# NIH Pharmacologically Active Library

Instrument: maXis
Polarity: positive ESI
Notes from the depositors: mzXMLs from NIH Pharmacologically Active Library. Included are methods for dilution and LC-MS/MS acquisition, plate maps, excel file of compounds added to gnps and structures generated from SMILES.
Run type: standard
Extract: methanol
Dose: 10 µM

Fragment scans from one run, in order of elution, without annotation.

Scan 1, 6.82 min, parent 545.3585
Mz 545.3621 Int 100
Mz 454.2884 Int 36
Mz 183.0616 Int 35
Mz 261.2633 Int 35
Mz 234.8560 Int 32
Mz 295.1322 Int 27
Mz 204.8427 Int 27
Mz 327.1506 Int 27
Mz 511.3135 Int 26
Mz 165.1692 Int 25
Mz 256.9351 Int 24
Mz 500.3509 Int 23
Mz 279.2437 Int 22
Mz 351.2225 Int 22

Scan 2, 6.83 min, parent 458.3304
Mz 279.2428 Int 100
Mz 183.1499 Int 43
Mz 458.3320 Int 29
Mz 280.2446 Int 24
Mz 319.2425 Int 9
Mz 301.2245 Int 9
Mz 455.3234 Int 7
Mz 281.2511 Int 6
Mz 221.7628 Int 6
Mz 206.7698 Int 6
Mz 234.1790 Int 6
Mz 302.2331 Int 6
Mz 268.1081 Int 6
Mz 178.0681 Int 5

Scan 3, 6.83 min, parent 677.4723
Mz 677.4802 Int 100
Mz 439.1970 Int 12
Mz 495.2611 Int 10
Mz 551.3362 Int 9
Mz 355.0107 Int 8
Mz 288.1740 Int 8
Mz 439.7408 Int 7
Mz 607.3789 Int 7
Mz 574.7868 Int 7
Mz 129.9885 Int 7
Mz 335.8288 Int 7
Mz 358.1942 Int 6
Mz 375.3034 Int 6
Mz 620.9133 Int 6

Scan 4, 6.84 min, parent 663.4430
Mz 495.2664 Int 100
Mz 496.2712 Int 46
Mz 439.2017 Int 32
Mz 552.3369 Int 30
Mz 551.3293 Int 28
Mz 383.1365 Int 27
Mz 327.0756 Int 25
Mz 608.3950 Int 23
Mz 384.1461 Int 21
Mz 440.2088 Int 16
Mz 607.3812 Int 16
Mz 385.1494 Int 13
Mz 441.2154 Int 12
Mz 208.0051 Int 11

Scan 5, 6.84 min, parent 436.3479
Mz 279.2410 Int 100
Mz 140.1455 Int 80
Mz 183.1487 Int 56
Mz 297.2505 Int 38
Mz 184.1305 Int 35
Mz 280.2487 Int 27
Mz 281.2484 Int 20
Mz 134.0798 Int 14
Mz 103.1260 Int 13
Mz 141.1522 Int 13
Mz 325.2879 Int 13
Mz 325.7691 Int 13
Mz 202.1055 Int 13
Mz 60.0898 Int 12

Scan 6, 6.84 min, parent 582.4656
Mz 311.2928 Int 100
Mz 368.3524 Int 96
Mz 177.1194 Int 36
Mz 91.9173 Int 34
Mz 239.1207 Int 34
Mz 171.1098 Int 33
Mz 149.1405 Int 33
Mz 315.1942 Int 33
Mz 431.8671 Int 32
Mz 123.1219 Int 31
Mz 394.3693 Int 31
Mz 450.4355 Int 31
Mz 115.0028 Int 31
Mz 226.9381 Int 31

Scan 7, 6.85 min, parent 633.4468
Mz 633.4538 Int 100
Mz 184.9512 Int 4
Mz 206.0234 Int 4
Mz 107.9677 Int 4
Mz 630.7420 Int 4
Mz 551.3296 Int 4
Mz 392.7999 Int 4
Mz 523.2222 Int 3
Mz 173.0890 Int 3
Mz 246.8676 Int 3
Mz 129.9884 Int 3
Mz 302.1413 Int 3
Mz 437.2067 Int 3
Mz 616.4033 Int 3

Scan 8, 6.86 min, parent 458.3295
Mz 183.1474 Int 100
Mz 279.2433 Int 97
Mz 280.2398 Int 56
Mz 458.3269 Int 54
Mz 301.2114 Int 33
Mz 180.1404 Int 25
Mz 111.1279 Int 23
Mz 245.8024 Int 22
Mz 419.2541 Int 22
Mz 165.0564 Int 22
Mz 157.1897 Int 21
Mz 159.1221 Int 21
Mz 177.0073 Int 21
Mz 235.0509 Int 21

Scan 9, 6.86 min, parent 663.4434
Mz 495.2654 Int 100
Mz 551.3276 Int 76
Mz 439.1998 Int 69
Mz 440.2090 Int 68
Mz 383.1435 Int 56
Mz 496.2676 Int 55
Mz 552.3335 Int 49
Mz 607.3871 Int 44
Mz 327.0753 Int 38
Mz 384.1344 Int 36
Mz 307.1172 Int 32
Mz 636.3730 Int 26
Mz 147.1222 Int 24
Mz 425.2457 Int 23

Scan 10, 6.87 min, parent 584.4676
Mz 369.3572 Int 100
Mz 133.0860 Int 80
Mz 283.3224 Int 63
Mz 158.9689 Int 59
Mz 311.3192 Int 55
Mz 565.5383 Int 52
Mz 325.1479 Int 48
Mz 509.1097 Int 46
Mz 132.9827 Int 45
Mz 193.0971 Int 45
Mz 179.1107 Int 41
Mz 319.1422 Int 40
Mz 368.3608 Int 40
Mz 474.2107 Int 40

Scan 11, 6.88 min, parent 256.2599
Mz 256.2607 Int 100
Mz 156.0839 Int 81
Mz 102.0898 Int 54
Mz 116.1108 Int 43
Mz 211.8580 Int 42
Mz 170.0995 Int 39
Mz 183.0049 Int 36
Mz 126.0008 Int 35
Mz 117.9608 Int 30
Mz 155.0586 Int 30
Mz 133.1000 Int 29
Mz 180.0845 Int 29
Mz 171.1282 Int 29
Mz 212.1102 Int 29

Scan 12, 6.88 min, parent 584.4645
Mz 368.3416 Int 100
Mz 368.3476 Int 97
Mz 369.3510 Int 72
Mz 389.8081 Int 71
Mz 393.1989 Int 68
Mz 294.1549 Int 65
Mz 311.2858 Int 64
Mz 297.9081 Int 63
Mz 206.9932 Int 60
Mz 250.1750 Int 60
Mz 331.2564 Int 59
Mz 249.1874 Int 57
Mz 195.9287 Int 56
Mz 133.0851 Int 52

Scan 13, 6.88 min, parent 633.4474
Mz 226.9515 Int 100
Mz 475.7555 Int 59
Mz 61.0020 Int 57
Mz 629.8843 Int 54
Mz 630.5828 Int 54
Mz 308.2194 Int 52
Mz 631.4877 Int 51
Mz 375.2999 Int 47
Mz 538.6641 Int 47
Mz 267.0015 Int 46
Mz 348.1443 Int 46
Mz 277.1024 Int 43
Mz 376.2066 Int 42
Mz 280.1456 Int 41

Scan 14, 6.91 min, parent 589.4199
Mz 589.4138 Int 100
Mz 317.2008 Int 31
Mz 75.9926 Int 26
Mz 484.3807 Int 26
Mz 586.7249 Int 26
Mz 507.2117 Int 26
Mz 515.3259 Int 26
Mz 362.3534 Int 25
Mz 301.1457 Int 24
Mz 455.3402 Int 24
Mz 185.0540 Int 24
Mz 346.8008 Int 24
Mz 423.3638 Int 24
Mz 553.3268 Int 24

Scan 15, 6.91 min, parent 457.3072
Mz 166.0500 Int 100
Mz 264.1436 Int 96
Mz 266.7638 Int 80
Mz 262.0677 Int 77
Mz 277.2048 Int 77
Mz 455.1873 Int 77
Mz 166.9952 Int 71
Mz 302.2312 Int 70
Mz 327.2220 Int 68
Mz 441.6584 Int 68
Mz 235.0417 Int 66
Mz 246.0801 Int 66
Mz 147.9180 Int 64
Mz 354.2310 Int 64

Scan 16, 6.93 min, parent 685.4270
Mz 685.4333 Int 100
Mz 683.4174 Int 4
Mz 384.1458 Int 4
Mz 354.2618 Int 4
Mz 598.9024 Int 4
Mz 355.1154 Int 4
Mz 609.4156 Int 3
Mz 155.0583 Int 3
Mz 353.2709 Int 3
Mz 291.2225 Int 3
Mz 597.8946 Int 3
Mz 380.8527 Int 3
Mz 299.1710 Int 3
Mz 354.0940 Int 3

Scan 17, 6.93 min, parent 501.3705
Mz 501.3733 Int 100
Mz 305.1572 Int 5
Mz 460.2500 Int 4
Mz 380.0297 Int 3
Mz 383.9196 Int 3
Mz 256.2043 Int 3
Mz 251.7257 Int 3
Mz 386.2983 Int 3
Mz 271.2030 Int 3
Mz 364.3488 Int 3
Mz 398.0318 Int 3
Mz 491.1101 Int 3
Mz 273.1699 Int 3
Mz 389.2888 Int 2

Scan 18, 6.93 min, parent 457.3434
Mz 457.3477 Int 100
Mz 155.0285 Int 6
Mz 101.9469 Int 6
Mz 333.8872 Int 6
Mz 399.1484 Int 5
Mz 435.1778 Int 5
Mz 313.1935 Int 5
Mz 284.0026 Int 5
Mz 300.1929 Int 5
Mz 296.1992 Int 5
Mz 361.2856 Int 5
Mz 389.8388 Int 5
Mz 397.1785 Int 5
Mz 359.2455 Int 5

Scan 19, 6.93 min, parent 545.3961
Mz 545.3975 Int 100
Mz 304.9394 Int 18
Mz 543.1578 Int 17
Mz 385.1764 Int 15
Mz 456.2450 Int 15
Mz 274.1346 Int 14
Mz 396.7542 Int 14
Mz 336.1897 Int 13
Mz 254.8839 Int 12
Mz 177.8661 Int 12
Mz 355.1529 Int 12
Mz 426.2597 Int 12
Mz 541.7023 Int 12
Mz 254.9221 Int 12

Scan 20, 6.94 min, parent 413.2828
Mz 413.2867 Int 100
Mz 405.1153 Int 34
Mz 244.0143 Int 31
Mz 295.1212 Int 29
Mz 384.1185 Int 28
Mz 217.1131 Int 28
Mz 231.1792 Int 27
Mz 372.1863 Int 27
Mz 203.0458 Int 26
Mz 357.2339 Int 25
Mz 313.2710 Int 25
Mz 157.0823 Int 22
Mz 264.1919 Int 22
Mz 397.3134 Int 22

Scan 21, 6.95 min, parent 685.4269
Mz 685.4338 Int 100
Mz 555.2759 Int 4
Mz 583.8980 Int 3
Mz 150.0972 Int 3
Mz 288.9262 Int 3
Mz 629.4725 Int 3
Mz 478.7156 Int 3
Mz 441.2096 Int 3
Mz 680.6483 Int 3
Mz 317.2361 Int 3
Mz 353.2696 Int 3
Mz 683.4331 Int 3
Mz 366.0719 Int 3
Mz 255.9464 Int 3

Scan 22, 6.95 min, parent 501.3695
Mz 501.3698 Int 100
Mz 305.1674 Int 18
Mz 232.9195 Int 14
Mz 468.8037 Int 14
Mz 191.0804 Int 13
Mz 133.9991 Int 13
Mz 274.8601 Int 12
Mz 139.1087 Int 12
Mz 161.0913 Int 12
Mz 330.1446 Int 11
Mz 128.8743 Int 11
Mz 174.9135 Int 11
Mz 205.1215 Int 11
Mz 223.1192 Int 11

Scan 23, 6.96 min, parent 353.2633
Mz 238.0419 Int 100
Mz 132.0798 Int 43
Mz 240.0293 Int 42
Mz 147.0163 Int 38
Mz 310.1506 Int 38
Mz 98.9627 Int 37
Mz 259.0476 Int 36
Mz 295.0630 Int 36
Mz 296.1889 Int 36
Mz 131.0844 Int 35
Mz 297.0768 Int 35
Mz 203.0827 Int 33
Mz 309.0755 Int 33
Mz 210.1143 Int 30

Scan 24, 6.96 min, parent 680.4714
Mz 383.1391 Int 100
Mz 495.2583 Int 96
Mz 609.3994 Int 62
Mz 440.2036 Int 59
Mz 663.4539 Int 55
Mz 678.4471 Int 55
Mz 497.2708 Int 54
Mz 101.0626 Int 50
Mz 388.8492 Int 45
Mz 439.2112 Int 42
Mz 322.0899 Int 41
Mz 493.2915 Int 41
Mz 553.3342 Int 39
Mz 597.8849 Int 39

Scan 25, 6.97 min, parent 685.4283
Mz 685.4329 Int 100
Mz 632.7222 Int 3
Mz 656.7571 Int 3
Mz 667.4711 Int 3
Mz 393.1624 Int 3
Mz 317.2040 Int 2
Mz 404.7426 Int 2
Mz 443.7393 Int 2
Mz 521.0886 Int 2
Mz 466.4019 Int 2
Mz 654.5452 Int 2
Mz 668.9631 Int 2
Mz 495.2717 Int 2
Mz 562.9515 Int 2

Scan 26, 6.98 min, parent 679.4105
Mz 679.4193 Int 100
Mz 495.2591 Int 78
Mz 439.2028 Int 72
Mz 383.1395 Int 46
Mz 551.3244 Int 45
Mz 496.2601 Int 35
Mz 677.4138 Int 31
Mz 607.3794 Int 27
Mz 608.4047 Int 24
Mz 494.9946 Int 22
Mz 464.8600 Int 21
Mz 677.4852 Int 20
Mz 344.0852 Int 20
Mz 552.3105 Int 20

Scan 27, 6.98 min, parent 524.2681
Mz 189.0666 Int 100
Mz 393.2120 Int 92
Mz 243.1177 Int 75
Mz 470.2482 Int 71
Mz 421.2022 Int 68
Mz 137.0969 Int 57
Mz 383.1975 Int 55
Mz 358.2228 Int 53
Mz 177.1289 Int 51
Mz 255.1066 Int 49
Mz 325.1622 Int 49
Mz 160.1143 Int 46
Mz 375.1975 Int 44
Mz 329.1651 Int 43

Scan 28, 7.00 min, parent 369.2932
Mz 369.2940 Int 100
Mz 105.0713 Int 20
Mz 235.1697 Int 20
Mz 334.1564 Int 20
Mz 264.1402 Int 19
Mz 123.0710 Int 17
Mz 253.1614 Int 17
Mz 249.8692 Int 17
Mz 255.1604 Int 16
Mz 269.0016 Int 16
Mz 324.3442 Int 16
Mz 160.9726 Int 15
Mz 313.1090 Int 15
Mz 197.8469 Int 15

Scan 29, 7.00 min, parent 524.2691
Mz 488.2542 Int 100
Mz 393.2267 Int 67
Mz 255.1140 Int 55
Mz 422.2090 Int 50
Mz 258.0778 Int 50
Mz 383.1884 Int 48
Mz 136.0946 Int 46
Mz 365.1865 Int 44
Mz 160.0900 Int 42
Mz 284.1185 Int 42
Mz 123.0833 Int 41
Mz 230.1393 Int 40
Mz 463.2675 Int 40
Mz 298.1790 Int 38

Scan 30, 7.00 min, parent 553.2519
Mz 553.2541 Int 100
Mz 419.1802 Int 15
Mz 551.3571 Int 9
Mz 353.1826 Int 7
Mz 274.2895 Int 7
Mz 324.6884 Int 7
Mz 540.8687 Int 7
Mz 149.0213 Int 7
Mz 498.3260 Int 7
Mz 259.0988 Int 6
Mz 358.2503 Int 6
Mz 285.1139 Int 6
Mz 547.3406 Int 6
Mz 242.1028 Int 6

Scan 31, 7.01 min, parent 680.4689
Mz 495.2635 Int 100
Mz 551.3240 Int 78
Mz 607.3805 Int 71
Mz 439.2055 Int 64
Mz 608.3911 Int 63
Mz 383.1357 Int 61
Mz 677.4832 Int 57
Mz 496.2767 Int 56
Mz 552.3300 Int 53
Mz 440.2025 Int 52
Mz 663.4468 Int 48
Mz 327.0773 Int 34
Mz 384.1440 Int 34
Mz 328.0864 Int 33

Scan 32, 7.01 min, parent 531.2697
Mz 119.0829 Int 100
Mz 120.0907 Int 30
Mz 219.0736 Int 27
Mz 113.0686 Int 25
Mz 492.3812 Int 25
Mz 133.0627 Int 23
Mz 205.1585 Int 21
Mz 529.3574 Int 20
Mz 104.0577 Int 20
Mz 263.1201 Int 19
Mz 132.0775 Int 19
Mz 191.0309 Int 18
Mz 107.0843 Int 18
Mz 173.0548 Int 18

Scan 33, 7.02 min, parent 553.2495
Mz 553.2527 Int 100
Mz 285.1070 Int 8
Mz 419.1829 Int 7
Mz 184.8922 Int 7
Mz 420.1806 Int 7
Mz 120.0906 Int 7
Mz 525.9658 Int 6
Mz 101.0565 Int 6
Mz 121.0939 Int 6
Mz 211.1194 Int 6
Mz 225.0527 Int 6
Mz 551.5998 Int 6
Mz 483.3293 Int 6
Mz 119.9555 Int 5

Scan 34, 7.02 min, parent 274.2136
Mz 258.1845 Int 100
Mz 274.2146 Int 88
Mz 259.1891 Int 27
Mz 244.1691 Int 12
Mz 243.1618 Int 11
Mz 218.1535 Int 9
Mz 230.1531 Int 9
Mz 217.1448 Int 9
Mz 174.0929 Int 8
Mz 229.1448 Int 7
Mz 245.1728 Int 6
Mz 242.1529 Int 6
Mz 202.1176 Int 5
Mz 231.1523 Int 5

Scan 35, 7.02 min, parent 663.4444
Mz 495.2655 Int 100
Mz 439.2026 Int 59
Mz 383.1418 Int 46
Mz 551.3282 Int 43
Mz 552.3315 Int 31
Mz 496.2706 Int 24
Mz 327.0771 Int 24
Mz 384.1378 Int 17
Mz 440.2048 Int 14
Mz 607.3933 Int 12
Mz 497.2726 Int 9
Mz 553.3273 Int 7
Mz 663.4445 Int 7
Mz 320.8692 Int 7

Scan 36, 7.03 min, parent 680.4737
Mz 495.2611 Int 100
Mz 551.3259 Int 96
Mz 383.1367 Int 39
Mz 552.3307 Int 36
Mz 663.4249 Int 34
Mz 607.3832 Int 34
Mz 439.2026 Int 32
Mz 440.2077 Int 30
Mz 496.2643 Int 28
Mz 384.1362 Int 28
Mz 663.4510 Int 24
Mz 608.3818 Int 17
Mz 251.0628 Int 15
Mz 184.8940 Int 15

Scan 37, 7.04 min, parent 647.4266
Mz 647.4313 Int 100
Mz 225.8925 Int 17
Mz 310.8343 Int 16
Mz 121.0172 Int 15
Mz 362.7963 Int 14
Mz 451.9778 Int 13
Mz 631.3359 Int 13
Mz 147.0428 Int 13
Mz 585.5820 Int 13
Mz 226.9527 Int 13
Mz 425.2286 Int 13
Mz 624.8713 Int 12
Mz 291.1170 Int 12
Mz 355.8243 Int 12

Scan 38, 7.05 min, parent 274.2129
Mz 258.1849 Int 100
Mz 274.2141 Int 33
Mz 259.1907 Int 26
Mz 244.1671 Int 17
Mz 243.1634 Int 11
Mz 260.1916 Int 7
Mz 174.0891 Int 5
Mz 245.1713 Int 5
Mz 230.1499 Int 5
Mz 203.1300 Int 4
Mz 217.1440 Int 4
Mz 242.1514 Int 4
Mz 225.9884 Int 3
Mz 202.1192 Int 3

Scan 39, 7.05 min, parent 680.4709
Mz 495.2642 Int 100
Mz 439.2027 Int 65
Mz 607.3953 Int 48
Mz 496.2626 Int 38
Mz 384.1444 Int 34
Mz 440.2045 Int 33
Mz 551.3306 Int 32
Mz 497.2745 Int 32
Mz 552.3334 Int 29
Mz 383.1350 Int 27
Mz 608.3831 Int 21
Mz 327.0867 Int 19
Mz 407.7435 Int 19
Mz 677.4731 Int 19

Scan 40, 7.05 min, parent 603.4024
Mz 603.4047 Int 100
Mz 325.2697 Int 16
Mz 527.4553 Int 16
Mz 231.9546 Int 14
Mz 159.1169 Int 13
Mz 244.9448 Int 13
Mz 398.2105 Int 13
Mz 545.1032 Int 13
Mz 372.1326 Int 13
Mz 381.1907 Int 13
Mz 432.9800 Int 12
Mz 457.3128 Int 12
Mz 406.1937 Int 12
Mz 214.1292 Int 12

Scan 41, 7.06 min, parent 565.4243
Mz 563.3782 Int 100
Mz 129.0596 Int 53
Mz 421.3715 Int 46
Mz 184.8890 Int 43
Mz 563.3360 Int 42
Mz 274.1577 Int 41
Mz 562.3333 Int 40
Mz 189.1238 Int 39
Mz 60.9071 Int 37
Mz 215.1322 Int 37
Mz 244.8327 Int 37
Mz 158.9613 Int 36
Mz 270.1224 Int 36
Mz 369.1744 Int 36

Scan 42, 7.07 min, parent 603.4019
Mz 603.4088 Int 100
Mz 460.2672 Int 21
Mz 388.4176 Int 21
Mz 355.1979 Int 20
Mz 570.0339 Int 20
Mz 567.2621 Int 19
Mz 400.9040 Int 19
Mz 419.2497 Int 19
Mz 600.4330 Int 19
Mz 601.4201 Int 19
Mz 246.1206 Int 18
Mz 246.1456 Int 18
Mz 277.2013 Int 18
Mz 537.3797 Int 17

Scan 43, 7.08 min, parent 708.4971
Mz 495.2584 Int 100
Mz 607.3898 Int 88
Mz 552.3625 Int 58
Mz 439.2013 Int 55
Mz 551.3256 Int 52
Mz 343.1888 Int 42
Mz 665.4419 Int 42
Mz 449.2784 Int 40
Mz 378.0690 Int 39
Mz 388.2254 Int 37
Mz 527.3273 Int 36
Mz 663.4325 Int 36
Mz 705.4768 Int 35
Mz 137.0529 Int 34

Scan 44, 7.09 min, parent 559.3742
Mz 559.3799 Int 100
Mz 183.1445 Int 18
Mz 285.2180 Int 15
Mz 322.2540 Int 15
Mz 107.0843 Int 14
Mz 331.7955 Int 14
Mz 218.9969 Int 13
Mz 126.1279 Int 11
Mz 495.7166 Int 11
Mz 214.0882 Int 11
Mz 238.0873 Int 11
Mz 284.8080 Int 11
Mz 283.1377 Int 11
Mz 148.1139 Int 10

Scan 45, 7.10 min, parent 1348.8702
Mz 685.4330 Int 100
Mz 686.4339 Int 65
Mz 687.4406 Int 15
Mz 688.4456 Int 7
Mz 158.9687 Int 6
Mz 472.6640 Int 4
Mz 485.6513 Int 4
Mz 685.2348 Int 4
Mz 513.3798 Int 4
Mz 565.4351 Int 4
Mz 664.4427 Int 4
Mz 132.1141 Int 3
Mz 505.5942 Int 3
Mz 566.2998 Int 3

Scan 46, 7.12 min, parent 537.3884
Mz 537.3901 Int 100
Mz 535.3106 Int 47
Mz 535.3359 Int 45
Mz 273.8483 Int 33
Mz 496.3558 Int 31
Mz 285.8440 Int 26
Mz 355.0595 Int 26
Mz 498.3844 Int 24
Mz 182.0905 Int 23
Mz 205.0875 Int 23
Mz 273.1538 Int 22
Mz 471.2380 Int 22
Mz 505.2953 Int 22
Mz 205.1930 Int 22

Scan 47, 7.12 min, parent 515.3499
Mz 515.3517 Int 100
Mz 160.2010 Int 15
Mz 115.0178 Int 14
Mz 194.0747 Int 14
Mz 287.2018 Int 13
Mz 319.3350 Int 13
Mz 275.1938 Int 12
Mz 388.2650 Int 12
Mz 163.1493 Int 11
Mz 286.8275 Int 11
Mz 224.1225 Int 11
Mz 166.9387 Int 11
Mz 277.2149 Int 11
Mz 339.1819 Int 10

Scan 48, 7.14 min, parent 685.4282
Mz 685.4339 Int 100
Mz 592.0786 Int 1
Mz 635.7994 Int 1
Mz 497.2664 Int 1
Mz 443.4168 Int 1
Mz 621.5081 Int 1
Mz 385.9620 Int 1
Mz 441.2107 Int 1
Mz 99.0835 Int 1
Mz 681.5730 Int 1
Mz 680.7003 Int 1
Mz 259.1982 Int 1
Mz 284.8183 Int 1
Mz 336.0985 Int 1

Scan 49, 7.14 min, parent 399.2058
Mz 164.9336 Int 100
Mz 222.0177 Int 92
Mz 352.6742 Int 89
Mz 222.0414 Int 87
Mz 318.9436 Int 87
Mz 261.1566 Int 81
Mz 149.1259 Int 79
Mz 188.1207 Int 79
Mz 203.8720 Int 79
Mz 397.2738 Int 77
Mz 235.1911 Int 71
Mz 316.0992 Int 71
Mz 122.9099 Int 69
Mz 212.0431 Int 69

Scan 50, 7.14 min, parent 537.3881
Mz 537.3934 Int 100
Mz 310.1472 Int 27
Mz 355.0704 Int 22
Mz 385.2820 Int 22
Mz 232.1335 Int 21
Mz 286.3386 Int 20
Mz 457.3511 Int 19
Mz 161.1318 Int 19
Mz 226.0483 Int 19
Mz 535.4068 Int 19
Mz 221.7864 Int 17
Mz 341.7634 Int 17
Mz 266.9945 Int 16
Mz 280.8151 Int 16

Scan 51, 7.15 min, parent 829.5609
Mz 755.5012 Int 100
Mz 756.4979 Int 53
Mz 685.4456 Int 35
Mz 754.4936 Int 35
Mz 148.1116 Int 32
Mz 539.2823 Int 31
Mz 686.4471 Int 31
Mz 171.1062 Int 28
Mz 45.0536 Int 26
Mz 374.1550 Int 26
Mz 650.4022 Int 26
Mz 671.4987 Int 26
Mz 417.2349 Int 26
Mz 512.2849 Int 26

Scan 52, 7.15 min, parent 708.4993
Mz 551.3302 Int 100
Mz 495.2663 Int 91
Mz 439.1970 Int 55
Mz 496.2713 Int 55
Mz 609.3845 Int 48
Mz 607.3769 Int 39
Mz 705.4733 Int 33
Mz 340.3189 Int 33
Mz 97.0259 Int 31
Mz 111.1152 Int 29
Mz 133.9876 Int 29
Mz 583.6240 Int 29
Mz 307.1296 Int 28
Mz 294.8888 Int 27

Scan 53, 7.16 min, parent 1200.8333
Mz 537.3915 Int 100
Mz 686.4458 Int 34
Mz 685.4431 Int 33
Mz 819.3925 Int 20
Mz 539.4000 Int 19
Mz 537.4704 Int 18
Mz 540.4044 Int 17
Mz 287.0868 Int 16
Mz 538.3923 Int 16
Mz 539.2639 Int 15
Mz 112.0782 Int 13
Mz 400.2188 Int 13
Mz 562.0502 Int 13
Mz 416.9788 Int 12

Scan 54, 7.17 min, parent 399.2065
Mz 399.2098 Int 100
Mz 243.0707 Int 55
Mz 149.0820 Int 43
Mz 156.1382 Int 42
Mz 271.1374 Int 37
Mz 179.1292 Int 34
Mz 266.1949 Int 34
Mz 343.0264 Int 34
Mz 120.1365 Int 33
Mz 236.1045 Int 33
Mz 342.0282 Int 33
Mz 137.0777 Int 32
Mz 163.1186 Int 32
Mz 278.0800 Int 31

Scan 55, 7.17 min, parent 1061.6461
Mz 399.2098 Int 100
Mz 400.2175 Int 35
Mz 401.2032 Int 25
Mz 402.1995 Int 18
Mz 685.4292 Int 14
Mz 400.0236 Int 11
Mz 156.1333 Int 11
Mz 553.2529 Int 11
Mz 787.4399 Int 10
Mz 352.2966 Int 10
Mz 399.1284 Int 10
Mz 910.6329 Int 10
Mz 205.8033 Int 10
Mz 764.7623 Int 10

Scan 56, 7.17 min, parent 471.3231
Mz 471.3270 Int 100
Mz 211.0848 Int 25
Mz 284.8551 Int 25
Mz 296.1888 Int 23
Mz 210.0768 Int 22
Mz 254.1599 Int 22
Mz 200.8566 Int 21
Mz 295.7985 Int 21
Mz 376.8275 Int 19
Mz 379.2695 Int 19
Mz 325.8154 Int 18
Mz 141.0072 Int 18
Mz 273.1040 Int 18
Mz 143.9626 Int 17

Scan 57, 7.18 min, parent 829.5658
Mz 755.5123 Int 100
Mz 756.5054 Int 66
Mz 687.4236 Int 60
Mz 232.1333 Int 40
Mz 757.5023 Int 40
Mz 219.1708 Int 35
Mz 175.0714 Int 34
Mz 680.4456 Int 33
Mz 768.5593 Int 33
Mz 171.1148 Int 32
Mz 236.9831 Int 32
Mz 776.5366 Int 32
Mz 418.2435 Int 30
Mz 566.4279 Int 30

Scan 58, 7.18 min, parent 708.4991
Mz 607.3812 Int 100
Mz 551.3256 Int 93
Mz 439.1981 Int 83
Mz 496.2651 Int 71
Mz 608.4025 Int 61
Mz 552.3223 Int 56
Mz 495.2657 Int 54
Mz 664.4485 Int 45
Mz 551.4692 Int 44
Mz 440.2021 Int 42
Mz 529.3218 Int 40
Mz 409.2278 Int 38
Mz 327.0992 Int 32
Mz 706.1447 Int 32

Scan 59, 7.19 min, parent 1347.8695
Mz 685.4348 Int 100
Mz 686.4392 Int 53
Mz 687.4398 Int 13
Mz 688.4446 Int 2
Mz 608.3987 Int 2

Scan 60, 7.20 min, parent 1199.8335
Mz 537.3927 Int 100
Mz 538.3920 Int 43
Mz 686.4363 Int 36
Mz 685.4308 Int 32
Mz 687.4439 Int 19
Mz 415.2701 Int 14
Mz 540.3907 Int 14
Mz 539.3898 Int 13
Mz 265.9629 Int 12
Mz 328.7074 Int 11
Mz 564.6163 Int 11
Mz 369.7948 Int 10
Mz 656.6310 Int 10
Mz 390.3033 Int 9

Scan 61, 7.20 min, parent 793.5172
Mz 793.5287 Int 100
Mz 538.3961 Int 19
Mz 549.6630 Int 17
Mz 460.2722 Int 16
Mz 685.4423 Int 16
Mz 134.0983 Int 16
Mz 291.8857 Int 15
Mz 136.1111 Int 15
Mz 385.7906 Int 14
Mz 374.1094 Int 14
Mz 551.3161 Int 14
Mz 672.3665 Int 14
Mz 130.1613 Int 13
Mz 385.0326 Int 13

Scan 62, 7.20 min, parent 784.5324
Mz 122.0972 Int 100
Mz 124.0866 Int 65
Mz 781.5116 Int 37
Mz 495.2689 Int 32
Mz 685.4393 Int 32
Mz 496.2689 Int 30
Mz 355.1122 Int 27
Mz 439.2070 Int 25
Mz 134.8554 Int 24
Mz 77.9273 Int 24
Mz 407.2581 Int 23
Mz 226.9533 Int 22
Mz 378.8866 Int 22
Mz 607.4059 Int 22

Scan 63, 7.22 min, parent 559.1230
Mz 559.1212 Int 100
Mz 255.1196 Int 53
Mz 299.0703 Int 51
Mz 513.0653 Int 50
Mz 151.0768 Int 46
Mz 497.3587 Int 45
Mz 426.0797 Int 43
Mz 367.2158 Int 41
Mz 387.1992 Int 39
Mz 552.4943 Int 39
Mz 283.1283 Int 38
Mz 223.0572 Int 37
Mz 395.0955 Int 37
Mz 234.1548 Int 36

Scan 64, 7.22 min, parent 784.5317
Mz 122.0977 Int 100
Mz 123.0973 Int 34
Mz 685.4365 Int 28
Mz 64.8829 Int 23
Mz 346.7937 Int 22
Mz 439.2220 Int 22
Mz 419.9964 Int 19
Mz 124.0823 Int 18
Mz 107.0886 Int 17
Mz 107.0742 Int 17
Mz 693.2107 Int 17
Mz 79.0257 Int 17
Mz 613.3833 Int 17
Mz 80.0214 Int 16

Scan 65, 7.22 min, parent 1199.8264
Mz 537.3937 Int 100
Mz 685.4341 Int 39
Mz 538.3990 Int 39
Mz 539.3990 Int 30
Mz 686.4336 Int 14
Mz 541.4067 Int 14
Mz 322.8911 Int 12
Mz 485.2138 Int 11
Mz 517.7692 Int 11
Mz 510.2020 Int 10
Mz 704.4690 Int 10
Mz 296.7789 Int 10
Mz 306.8789 Int 10
Mz 535.2603 Int 10

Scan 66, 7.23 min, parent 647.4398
Mz 561.4378 Int 100
Mz 457.5221 Int 97
Mz 537.3233 Int 97
Mz 535.3190 Int 88
Mz 153.0034 Int 77
Mz 240.9515 Int 77
Mz 364.7028 Int 69
Mz 518.0999 Int 68
Mz 306.3213 Int 65
Mz 543.4000 Int 65
Mz 128.9468 Int 63
Mz 238.8809 Int 63
Mz 574.7299 Int 61
Mz 487.2986 Int 58

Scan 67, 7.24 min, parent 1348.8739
Mz 685.4354 Int 100
Mz 686.4385 Int 41
Mz 687.4414 Int 15

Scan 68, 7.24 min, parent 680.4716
Mz 495.2656 Int 100
Mz 383.1407 Int 54
Mz 551.3289 Int 46
Mz 439.2049 Int 40
Mz 496.2656 Int 24
Mz 607.3974 Int 24
Mz 552.3307 Int 17
Mz 663.4494 Int 15
Mz 608.3945 Int 13
Mz 440.2076 Int 12
Mz 678.4419 Int 12
Mz 677.4259 Int 9
Mz 609.3939 Int 9
Mz 327.0796 Int 8

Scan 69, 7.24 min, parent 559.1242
Mz 152.1011 Int 100
Mz 523.3591 Int 88
Mz 386.1345 Int 87
Mz 336.3434 Int 85
Mz 243.1386 Int 80
Mz 128.0803 Int 77
Mz 556.3558 Int 75
Mz 225.2592 Int 73
Mz 367.2996 Int 73
Mz 473.3099 Int 72
Mz 263.1839 Int 67
Mz 211.1198 Int 63
Mz 216.1759 Int 63
Mz 556.0554 Int 63

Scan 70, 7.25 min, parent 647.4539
Mz 647.4608 Int 100
Mz 475.4774 Int 25
Mz 347.2460 Int 25
Mz 439.1693 Int 21
Mz 453.7535 Int 21
Mz 299.1494 Int 21
Mz 383.8421 Int 21
Mz 487.8698 Int 21
Mz 611.1128 Int 20
Mz 516.3434 Int 19
Mz 439.2027 Int 19
Mz 480.2634 Int 19
Mz 561.3828 Int 19
Mz 270.1588 Int 18

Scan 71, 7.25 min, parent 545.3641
Mz 406.2661 Int 100
Mz 293.1458 Int 35
Mz 407.2695 Int 33
Mz 545.3638 Int 27
Mz 294.1404 Int 13
Mz 267.1641 Int 12
Mz 389.7254 Int 9
Mz 213.1548 Int 8
Mz 543.4833 Int 8
Mz 135.0450 Int 8
Mz 138.0662 Int 8
Mz 388.2519 Int 7
Mz 543.4370 Int 7
Mz 155.0560 Int 7

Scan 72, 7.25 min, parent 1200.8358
Mz 537.3917 Int 100
Mz 685.4390 Int 39
Mz 686.4302 Int 25
Mz 538.3907 Int 24
Mz 539.3888 Int 19
Mz 687.4404 Int 15
Mz 545.3633 Int 13
Mz 304.9781 Int 10
Mz 235.1242 Int 10
Mz 105.0694 Int 9
Mz 303.8980 Int 9
Mz 509.6131 Int 9
Mz 391.7949 Int 9
Mz 541.4644 Int 9

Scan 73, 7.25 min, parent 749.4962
Mz 749.4938 Int 100
Mz 685.4337 Int 61
Mz 311.8428 Int 42
Mz 172.8875 Int 40
Mz 619.5604 Int 38
Mz 236.9865 Int 36
Mz 161.1143 Int 35
Mz 137.1346 Int 35
Mz 215.0245 Int 35
Mz 220.1978 Int 35
Mz 311.0981 Int 32
Mz 618.4263 Int 32
Mz 158.9665 Int 32
Mz 447.2983 Int 31

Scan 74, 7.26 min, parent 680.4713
Mz 495.2634 Int 100
Mz 439.2029 Int 58
Mz 383.1424 Int 35
Mz 551.3258 Int 32
Mz 496.2669 Int 31
Mz 607.3901 Int 23
Mz 440.2038 Int 19
Mz 327.0748 Int 17
Mz 552.3266 Int 15
Mz 384.1445 Int 10
Mz 608.3923 Int 9
Mz 497.2687 Int 7
Mz 363.1701 Int 7
Mz 441.2022 Int 6

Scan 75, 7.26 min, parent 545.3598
Mz 406.2634 Int 100
Mz 293.1431 Int 94
Mz 407.2649 Int 58
Mz 545.3610 Int 35
Mz 408.2761 Int 33
Mz 268.1681 Int 28
Mz 389.2581 Int 26
Mz 115.0244 Int 25
Mz 388.2669 Int 25
Mz 143.0160 Int 23
Mz 255.0045 Int 23
Mz 73.8768 Int 23
Mz 294.1499 Int 21
Mz 521.3701 Int 20

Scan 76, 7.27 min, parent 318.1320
Mz 141.0224 Int 100
Mz 114.0095 Int 42
Mz 133.0996 Int 38
Mz 146.0680 Int 37
Mz 134.1165 Int 29
Mz 303.1553 Int 28
Mz 105.0671 Int 28
Mz 178.1163 Int 27
Mz 161.0934 Int 26
Mz 181.0790 Int 26
Mz 103.1379 Int 25
Mz 51.9178 Int 24
Mz 159.1017 Int 23
Mz 125.9938 Int 23

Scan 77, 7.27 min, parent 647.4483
Mz 647.4519 Int 100
Mz 645.4535 Int 38
Mz 516.7629 Int 32
Mz 240.9581 Int 26
Mz 274.2201 Int 26
Mz 561.4191 Int 25
Mz 183.1525 Int 24
Mz 227.0007 Int 24
Mz 344.1995 Int 24
Mz 535.3330 Int 23
Mz 628.8778 Int 23
Mz 632.6018 Int 21
Mz 645.4957 Int 20
Mz 134.9984 Int 19

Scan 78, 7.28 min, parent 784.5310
Mz 122.0983 Int 100
Mz 685.4424 Int 42
Mz 123.0958 Int 25
Mz 107.0883 Int 20
Mz 364.2991 Int 18
Mz 286.0151 Int 17
Mz 480.0617 Int 17
Mz 107.0690 Int 15
Mz 45.0014 Int 15
Mz 495.2638 Int 15
Mz 551.3156 Int 14
Mz 552.4976 Int 14
Mz 418.2310 Int 13
Mz 687.4096 Int 13

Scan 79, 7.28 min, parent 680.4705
Mz 495.2620 Int 100
Mz 439.2015 Int 65
Mz 496.2660 Int 56
Mz 551.3230 Int 50
Mz 383.1384 Int 31
Mz 552.3314 Int 30
Mz 440.2023 Int 30
Mz 607.3879 Int 22
Mz 608.3959 Int 19
Mz 327.0767 Int 11
Mz 363.1697 Int 10
Mz 678.4432 Int 9
Mz 307.1088 Int 9
Mz 664.4638 Int 8

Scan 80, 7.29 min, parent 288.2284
Mz 288.2311 Int 100
Mz 272.2000 Int 83
Mz 273.2072 Int 40
Mz 258.1835 Int 25
Mz 174.0928 Int 12
Mz 230.1493 Int 11
Mz 274.2127 Int 10
Mz 232.1704 Int 9
Mz 256.1661 Int 8
Mz 144.1893 Int 6
Mz 270.3084 Int 6
Mz 257.1797 Int 6
Mz 220.1734 Int 6
Mz 217.1376 Int 6

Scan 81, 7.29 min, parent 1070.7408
Mz 685.4308 Int 100
Mz 686.4344 Int 61
Mz 250.1775 Int 34
Mz 221.1788 Int 27
Mz 266.1650 Int 21
Mz 236.1630 Int 20
Mz 408.2987 Int 14
Mz 362.3222 Int 10
Mz 686.0945 Int 10
Mz 222.1775 Int 9
Mz 539.4199 Int 9
Mz 223.1842 Int 9
Mz 158.9635 Int 8
Mz 329.2621 Int 8

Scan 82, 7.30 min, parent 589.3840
Mz 450.2917 Int 100
Mz 587.4111 Int 66
Mz 166.1624 Int 61
Mz 201.1074 Int 55
Mz 252.8760 Int 54
Mz 174.1244 Int 51
Mz 437.7925 Int 45
Mz 127.9786 Int 40
Mz 194.1601 Int 39
Mz 285.8129 Int 39
Mz 527.2578 Int 38
Mz 451.3217 Int 36
Mz 569.4247 Int 36
Mz 380.2773 Int 35

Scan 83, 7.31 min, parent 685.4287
Mz 685.4334 Int 100
Mz 608.3595 Int 1
Mz 440.2094 Int 1
Mz 553.3232 Int 1
Mz 441.1939 Int 1
Mz 552.3264 Int 1
Mz 497.2695 Int 1
Mz 327.0614 Int 1
Mz 384.1320 Int 1
Mz 683.5109 Int 1
Mz 584.9900 Int 1
Mz 647.8511 Int 1
Mz 143.0208 Int 1
Mz 390.4323 Int 1

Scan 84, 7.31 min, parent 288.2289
Mz 288.2314 Int 100
Mz 272.2006 Int 57
Mz 273.2071 Int 42
Mz 257.1823 Int 13
Mz 258.1837 Int 11
Mz 267.3034 Int 10
Mz 261.1449 Int 9
Mz 202.1251 Int 9
Mz 238.9357 Int 9
Mz 121.0676 Int 8
Mz 217.1460 Int 8
Mz 228.1357 Int 8
Mz 247.9599 Int 8
Mz 237.7527 Int 8

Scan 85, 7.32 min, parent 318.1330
Mz 141.0228 Int 100
Mz 143.0216 Int 40
Mz 105.0732 Int 31
Mz 161.0972 Int 31
Mz 163.0982 Int 22
Mz 303.1451 Int 22
Mz 121.0917 Int 21
Mz 132.1118 Int 19
Mz 313.2019 Int 19
Mz 137.1414 Int 19
Mz 221.8604 Int 18
Mz 178.0865 Int 18
Mz 178.1203 Int 18
Mz 123.0621 Int 17

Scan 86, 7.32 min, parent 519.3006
Mz 519.2998 Int 100
Mz 517.3737 Int 59
Mz 517.4082 Int 37
Mz 117.0910 Int 35
Mz 143.0232 Int 34
Mz 517.2936 Int 30
Mz 123.1659 Int 28
Mz 237.0229 Int 28
Mz 198.1241 Int 27
Mz 508.6781 Int 27
Mz 316.9382 Int 26
Mz 434.2108 Int 26
Mz 265.1568 Int 26
Mz 249.1711 Int 25

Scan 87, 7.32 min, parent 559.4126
Mz 301.2097 Int 100
Mz 302.2183 Int 28
Mz 77.9956 Int 14
Mz 184.8941 Int 13
Mz 375.2682 Int 12
Mz 287.1743 Int 12
Mz 64.9790 Int 11
Mz 302.3105 Int 11
Mz 431.2509 Int 11
Mz 505.3124 Int 11
Mz 557.2144 Int 11
Mz 115.0774 Int 10
Mz 295.0424 Int 10
Mz 358.3481 Int 10

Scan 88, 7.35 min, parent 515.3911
Mz 515.3868 Int 100
Mz 133.1043 Int 27
Mz 512.8074 Int 27
Mz 275.2793 Int 22
Mz 245.2750 Int 21
Mz 391.0855 Int 21
Mz 362.2007 Int 20
Mz 133.0813 Int 20
Mz 309.9297 Int 20
Mz 316.8497 Int 20
Mz 437.2229 Int 20
Mz 375.2914 Int 18
Mz 287.1541 Int 18
Mz 307.2480 Int 18

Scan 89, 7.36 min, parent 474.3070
Mz 362.1890 Int 100
Mz 250.0631 Int 95
Mz 306.1304 Int 32
Mz 472.3655 Int 29
Mz 307.1267 Int 28
Mz 251.0637 Int 25
Mz 174.0295 Int 24
Mz 363.1942 Int 24
Mz 471.3601 Int 23
Mz 418.2621 Int 16
Mz 181.1087 Int 11
Mz 171.0967 Int 10
Mz 308.1211 Int 10
Mz 246.1925 Int 10

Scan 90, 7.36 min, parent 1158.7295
Mz 496.2931 Int 100
Mz 685.4355 Int 75
Mz 497.2972 Int 48
Mz 686.4346 Int 24
Mz 687.4293 Int 13
Mz 498.3015 Int 9
Mz 494.2780 Int 4
Mz 579.1226 Int 4
Mz 686.3464 Int 4
Mz 446.1705 Int 4
Mz 492.6818 Int 3
Mz 583.2443 Int 3
Mz 482.4988 Int 3
Mz 270.8001 Int 3

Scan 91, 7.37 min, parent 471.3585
Mz 471.3644 Int 100
Mz 306.1270 Int 65
Mz 250.0643 Int 54
Mz 362.1859 Int 40
Mz 149.1332 Int 18
Mz 305.1342 Int 16
Mz 371.3231 Int 16
Mz 177.1529 Int 16
Mz 307.1276 Int 15
Mz 184.8861 Int 15
Mz 114.1038 Int 15
Mz 156.0190 Int 15
Mz 190.9155 Int 15
Mz 363.1850 Int 15
